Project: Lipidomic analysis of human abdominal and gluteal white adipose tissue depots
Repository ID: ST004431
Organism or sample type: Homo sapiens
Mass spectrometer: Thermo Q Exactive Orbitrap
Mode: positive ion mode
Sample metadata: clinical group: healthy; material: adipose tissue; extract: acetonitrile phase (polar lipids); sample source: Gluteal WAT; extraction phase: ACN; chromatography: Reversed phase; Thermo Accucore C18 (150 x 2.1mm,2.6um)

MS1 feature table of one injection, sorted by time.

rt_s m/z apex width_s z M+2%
170 350.3063 8.9e4 21 - -
170 441.8881 7.8e4 115 - -
170 358.1514 4.2e4 38 - -
170 325.2374 4.1e4 24 - -
173 426.3252 2.9e5 13 - -
173 576.3794 2.4e5 8 - -
173 584.4742 1.6e5 43 - -
173 602.4759 1.3e5 21 - -
173 472.3646 1.0e5 22 - -
173 628.5000 9.5e4 38 - -
173 453.3991 6.8e4 38 - -
173 315.2537 4.5e4 24 - -
173 314.1474 4.4e4 19 - -
173 436.3431 3.6e4 21 - -
176 790.5903 5.9e5 13 1 -
176 400.3431 4.0e5 13 - -
176 408.2308 4.0e5 11 1 -
176 424.8979 1.7e5 128 - -
176 407.3377 1.4e5 13 - -
176 363.1725 1.0e5 14 - -
176 252.0507 1.0e5 11 - -
176 429.3197 9.3e4 19 - -
176 391.8301 5.5e4 96 - -
176 861.5991 4.0e4 48 - -
178 259.1698 4.0e5 11 - -
178 328.3216 2.2e5 24 - -
178 504.3085 1.9e5 16 - -
178 640.8959 1.1e5 91 - -
178 270.2797 1.0e5 38 - -
178 299.1108 9.1e4 120 - -
178 436.8715 6.9e4 115 - -
178 561.3651 5.9e4 30 - -
178 656.5839 5.8e4 107 - -
178 268.2125 5.5e4 112 - -
178 255.1961 5.1e4 21 - -
178 286.9491 5.0e4 27 - -
178 499.0797 4.8e4 54 - -
178 404.3381 4.7e4 32 - -
178 564.3605 4.5e4 19 - -
178 431.8586 4.3e4 56 - -
181 312.3267 2.3e5 16 - -
181 384.3479 1.9e5 16 1 -
181 395.3554 6.1e4 11 - -
181 419.2479 4.1e4 19 - -
184 439.4268 1.9e5 14 - -
184 266.1734 6.2e4 118 - -
184 453.3265 5.6e4 83 - -
187 428.3746 4.4e5 11 - -
187 354.3372 7.6e4 13 - -
187 317.8863 7.4e4 118 - -
187 509.8763 4.8e4 56 - -
187 422.3849 4.6e4 22 - -
187 502.4108 4.2e4 27 - -
189 372.3480 5.9e5 19 1 -
189 333.3005 5.8e5 27 1 -
189 328.3579 4.4e5 16 - -
189 439.8167 1.1e5 123 - -
189 356.3894 9.3e4 80 - -
189 483.8434 7.7e4 120 - -
189 385.8736 6.8e4 104 - -
189 379.8568 6.7e4 123 - -
189 560.8732 5.7e4 99 - -
189 373.2960 5.6e4 120 - -
189 331.0027 5.3e4 32 - -
189 437.8761 5.1e4 46 - -
189 629.5558 4.9e4 59 - -
189 482.8564 4.8e4 86 - -
189 442.1258 4.5e4 48 - -
192 289.2741 4.4e5 35 1 -
192 407.3375 2.4e5 11 - -
192 378.3586 1.9e5 27 - -
192 306.3006 1.6e5 35 - -
192 411.1727 1.4e5 16 - -
192 360.3631 1.0e5 16 - -
192 667.4803 9.1e4 32 - -
192 498.9023 7.9e4 67 - -
192 294.9396 5.7e4 115 - -
192 612.5577 5.6e4 115 - -
192 654.5687 5.6e4 115 - -
192 396.3684 5.3e4 67 - -
192 447.3485 5.1e4 32 - -
192 277.1289 4.4e4 64 - -
194 463.1318 4.3e5 8 - -
194 311.2563 2.7e5 22 - -
194 384.3113 2.2e5 11 2 -
194 749.4012 2.0e5 14 - -
194 285.3352 1.3e5 182 - -
194 313.3665 1.0e5 72 - -
194 600.5210 9.1e4 126 - -
194 290.8671 8.8e4 126 - -
194 359.3721 8.7e4 40 - -
194 456.2309 8.3e4 13 - -
194 323.2585 7.9e4 11 - -
194 420.8860 7.5e4 72 - -
194 297.2794 6.9e4 11 - -
194 398.3637 5.7e4 14 - -
194 334.8765 5.4e4 32 - -
194 307.2635 5.3e4 19 - -
194 269.1753 4.1e4 40 - -
197 518.3231 3.5e5 11 1 -
